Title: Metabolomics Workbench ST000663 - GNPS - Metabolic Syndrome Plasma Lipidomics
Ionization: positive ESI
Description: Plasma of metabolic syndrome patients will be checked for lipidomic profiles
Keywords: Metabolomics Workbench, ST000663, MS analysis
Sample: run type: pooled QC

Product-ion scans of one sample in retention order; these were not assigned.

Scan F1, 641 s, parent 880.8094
INTENSE, over 50%:
880.8106
MODERATE, 15 to 50%:
579.5249 580.5283 581.5286 606.5463
FAINT, up to 15%:
551.5016 577.5128 578.5223 582.5377 583.5527 604.5331 605.5397 607.5480 863.7964

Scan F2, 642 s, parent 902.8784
INTENSE, over 50%:
601.5187 603.5329
MODERATE, 15 to 50%:
605.5491
FAINT, up to 15%:
265.2529 339.2898 575.5016 577.5190 629.5499 885.7903 899.9053

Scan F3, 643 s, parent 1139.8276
INTENSE, over 50%:
1139.8250
MODERATE, 15 to 50%:
355.0642 356.0824 371.0946 373.1108
FAINT, up to 15%:
281.0558 372.0879 429.0856 431.0882 445.1143 881.7297

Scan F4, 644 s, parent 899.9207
INTENSE, over 50%:
600.5019 600.6054 601.5298 882.8707
MODERATE, 15 to 50%:
184.0767 578.5159 600.5281 602.5031 812.6083 882.7430
FAINT, up to 15%:
604.5485

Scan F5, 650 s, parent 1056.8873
INTENSE, over 50%:
391.2860
MODERATE, 15 to 50%:
1056.9003
FAINT, up to 15%:
113.1322 149.0235 167.0331 279.1606 369.3490 390.0487 408.3158 666.6144 883.7609

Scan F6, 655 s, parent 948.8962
INTENSE, over 50%:
948.8886
FAINT, up to 15%:
59.0624 88.0791 88.1130 100.1104 580.5245 603.5272 605.5433 627.5428 830.6996 909.7387 909.7816 909.8191 944.7929

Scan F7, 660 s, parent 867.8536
INTENSE, over 50%:
579.5328 580.5366

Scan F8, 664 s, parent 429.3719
INTENSE, over 50%:
429.3672
MODERATE, 15 to 50%:
165.0887
FAINT, up to 15%:
219.1367 383.3283

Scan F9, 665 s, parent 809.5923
INTENSE, over 50%:
749.5772
MODERATE, 15 to 50%:
321.2091 369.3529
FAINT, up to 15%:
147.1158 369.3769 380.3925 381.2353 767.5986

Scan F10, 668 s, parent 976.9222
INTENSE, over 50%:
976.9186
MODERATE, 15 to 50%:
88.1121 941.5827
FAINT, up to 15%:
88.0836 391.3109 941.6278

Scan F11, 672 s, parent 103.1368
INTENSE, over 50%:
60.0825 61.0856
MODERATE, 15 to 50%:
59.9899 86.0028
FAINT, up to 15%:
58.0648 59.0709

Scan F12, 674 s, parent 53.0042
INTENSE, over 50%:
53.0056
